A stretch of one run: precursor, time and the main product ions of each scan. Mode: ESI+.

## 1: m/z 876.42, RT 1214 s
m/z          Rel. Int.
506.252      0.03
580.094      0.02
580.991      0.02
593.269      0.02
607.153      0.34
608.110      0.07
707.357      0.03
722.281      0.13
723.220      0.05
761.291      0.27
762.243      0.09
773.206      0.02
817.324      1.00
818.333      0.24

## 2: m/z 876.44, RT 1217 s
m/z          Rel. Int.
458.948      0.02
498.036      0.02
527.258      0.02
537.205      0.04
538.042      0.02
565.157      0.03
580.186      0.03
581.564      0.03
584.975      0.03
607.201      1.00
608.221      0.21
680.187      0.03
707.242      0.07
722.238      0.43
723.283      0.17
761.243      0.53
762.309      0.23
773.333      0.05
817.343      0.96
818.320      0.29

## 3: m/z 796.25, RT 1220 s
m/z          Rel. Int.
269.979      0.14
300.861      0.11
328.714      0.21
383.135      0.24
413.894      0.88
516.512      0.07
526.414      0.20
527.025      1.00
580.177      0.05
708.420      0.02
711.616      0.03
715.666      0.02
778.099      0.22

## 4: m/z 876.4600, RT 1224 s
m/z          Rel. Int.
480.215      0.02
521.270      0.02
527.167      0.06
537.179      0.04
553.170      0.03
580.266      0.14
593.124      0.05
607.205      1.00
608.210      0.26
625.219      0.02
634.215      0.04
705.376      0.04
707.292      0.13
708.190      0.02
722.276      0.52
723.302      0.21
761.265      0.80
762.240      0.28
817.294      0.18
818.368      0.05
830.171      0.02

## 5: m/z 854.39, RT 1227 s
m/z          Rel. Int.
242.919      0.07
358.927      0.10
411.274      0.10
443.898      0.07
452.686      0.06
457.979      0.16
496.048      0.30
508.709      0.05
527.249      0.12
570.883      0.20
584.302      0.11
585.079      1.00
592.036      0.06
612.086      0.69
641.974      0.18
697.416      0.05
701.110      0.06
727.282      0.09
739.228      0.39
769.203      0.10
826.157      0.06
836.204      0.51

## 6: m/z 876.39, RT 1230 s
m/z          Rel. Int.
527.277      0.05
537.194      0.03
553.299      0.03
562.182      0.03
571.086      0.03
580.124      0.11
580.982      0.03
593.092      0.59
594.227      0.18
607.115      0.41
608.031      0.10
611.216      0.03
634.302      0.03
652.032      0.03
707.295      0.17
708.259      0.07
722.253      0.77
723.234      0.19
747.201      0.04
761.229      1.00
762.269      0.36
817.325      0.04

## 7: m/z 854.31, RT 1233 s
m/z          Rel. Int.
331.095      0.33
342.258      0.14
397.018      0.11
411.077      0.33
443.933      0.53
496.060      0.63
527.173      0.35
570.977      1.00
581.505      0.12
582.573      0.26
585.209      0.23
612.054      0.53
642.112      0.27
707.140      0.17
725.108      0.21
727.168      0.92
739.250      0.10
769.011      0.19
792.086      0.09
810.099      0.22
826.365      0.26
836.165      0.54

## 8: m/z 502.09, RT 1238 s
m/z          Rel. Int.
404.190      0.03
406.156      0.05
441.095      0.14
442.108      1.00
464.039      0.03
465.104      0.02
466.080      0.08
468.963      0.04
470.084      0.37
485.003      0.05

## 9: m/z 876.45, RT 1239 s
m/z          Rel. Int.
411.896      0.04
438.838      0.04
526.959      0.09
538.295      0.05
580.138      0.14
593.173      0.67
594.116      0.11
607.059      0.40
608.054      0.08
634.123      0.07
652.228      0.03
706.236      0.04
707.259      0.33
708.245      0.04
722.222      0.71
723.059      0.34
739.901      0.06
761.245      1.00
762.134      0.32
790.742      0.05
817.180      0.06
818.440      0.06

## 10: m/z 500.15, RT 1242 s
m/z          Rel. Int.
404.163      0.09
435.992      0.05
440.048      1.00
441.035      0.05
464.015      0.12
468.120      0.44

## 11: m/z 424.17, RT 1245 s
m/z          Rel. Int.
330.342      0.09
387.944      0.03
392.184      1.00
405.784      0.31
406.393      0.18

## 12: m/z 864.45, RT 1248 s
m/z          Rel. Int.
358.078      0.06
390.899      0.08
444.097      0.04
451.070      0.08
485.042      0.10
579.036      0.20
588.648      0.07
592.946      0.21
594.104      0.76
595.022      0.40
610.818      0.04
613.452      0.04
708.165      0.20
709.281      1.00
710.270      0.52
711.275      0.25
721.176      0.04
728.043      0.04
748.394      0.15
749.260      0.06
777.182      0.06
804.058      0.07

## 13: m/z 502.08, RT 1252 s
m/z          Rel. Int.
390.659      0.09
442.007      1.00
443.224      0.03
466.842      0.05
470.121      0.16
474.156      0.04
485.281      0.12

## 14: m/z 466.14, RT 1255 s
m/z          Rel. Int.
370.154      0.15
398.164      0.05
406.079      1.00
430.137      0.27
434.079      0.38

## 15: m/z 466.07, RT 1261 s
m/z          Rel. Int.
370.203      0.16
398.182      0.03
406.112      1.00
430.115      0.42
434.087      0.37

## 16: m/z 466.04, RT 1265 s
m/z          Rel. Int.
335.912      0.03
370.227      0.16
398.221      0.06
406.119      1.00
430.079      0.52
434.081      0.36

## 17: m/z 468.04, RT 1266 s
m/z          Rel. Int.
370.337      0.02
407.280      0.12
408.136      1.00
430.157      0.08
431.137      0.04
432.141      0.08
435.196      0.03
436.072      0.36

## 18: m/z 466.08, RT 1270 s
m/z          Rel. Int.
370.251      0.07
398.312      0.03
406.098      1.00
430.072      0.24
434.082      0.36

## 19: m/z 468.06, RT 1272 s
m/z          Rel. Int.
406.287      0.02
407.213      0.14
408.121      1.00
430.089      0.11
431.141      0.05
432.105      0.09
435.147      0.04
436.111      0.33

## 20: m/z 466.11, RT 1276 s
m/z          Rel. Int.
336.771      0.04
370.113      0.05
406.112      1.00
430.056      0.17
434.055      0.25

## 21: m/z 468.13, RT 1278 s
m/z          Rel. Int.
338.718      0.03
400.224      0.02
407.078      0.12
408.115      1.00
430.092      0.09
431.246      0.03
432.091      0.09
435.038      0.03
436.101      0.31

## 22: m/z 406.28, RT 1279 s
m/z          Rel. Int.
294.030      0.11
294.910      0.05
368.915      0.08
370.266      1.00
371.230      0.42
402.854      0.05

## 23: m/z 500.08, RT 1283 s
m/z          Rel. Int.
404.258      0.05
440.098      1.00
464.091      0.13
468.068      0.31

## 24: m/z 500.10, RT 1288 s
m/z          Rel. Int.
404.228      0.07
432.233      0.02
440.110      1.00
464.098      0.11
468.091      0.32

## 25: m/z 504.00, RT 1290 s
m/z          Rel. Int.
406.156      0.06
407.265      0.06
408.157      0.03
433.117      0.02
434.278      0.02
442.187      0.09
443.177      0.60
444.136      1.00
465.217      0.03
466.135      0.12
467.091      0.09
468.057      0.06
469.964      0.02
471.121      0.24
472.104      0.33

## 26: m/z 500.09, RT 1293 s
m/z          Rel. Int.
404.187      0.10
432.168      0.06
440.076      1.00
464.102      0.26
468.042      0.37

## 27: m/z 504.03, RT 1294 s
m/z          Rel. Int.
406.195      0.03
407.049      0.03
442.224      0.06
443.114      0.39
444.072      1.00
466.129      0.05
467.163      0.05
468.058      0.04
471.166      0.18
472.107      0.30

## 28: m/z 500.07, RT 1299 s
m/z          Rel. Int.
218.805      0.02
404.118      0.13
440.107      1.00
441.069      0.02
464.048      0.31
465.023      0.03
468.074      0.26

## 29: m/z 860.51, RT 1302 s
m/z          Rel. Int.
350.411      0.11
378.906      0.08
404.431      0.08
410.154      0.08
483.367      0.15
511.057      0.18
530.914      0.04
563.719      0.09
591.128      0.34
591.857      0.05
596.349      0.10
637.566      0.08
656.664      0.13
671.803      0.05
678.868      0.04
692.295      0.04
707.814      0.09
745.230      1.00
746.043      0.62
774.958      0.07
813.375      0.14

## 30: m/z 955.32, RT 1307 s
m/z          Rel. Int.
582.791      0.03
593.990      0.10
595.197      0.14
605.771      0.02
625.477      0.04
626.906      1.00
638.707      0.03
644.968      0.48
645.997      0.03
649.174      0.04
659.327      0.04
663.099      0.04
666.373      0.03
667.465      0.07
673.528      0.02
676.043      0.05
677.006      0.77
739.658      0.03
772.879      0.05
801.301      0.03
923.362      0.03

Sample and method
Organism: Moorea bouillonii
Instrument: TEMPUS TOF
Material: cyanobacterial crude extract
Strain: PNG
Extract: dichloromethane:methanol 2:1
Project: Comparative genomics - PNAS - Moorea
Repository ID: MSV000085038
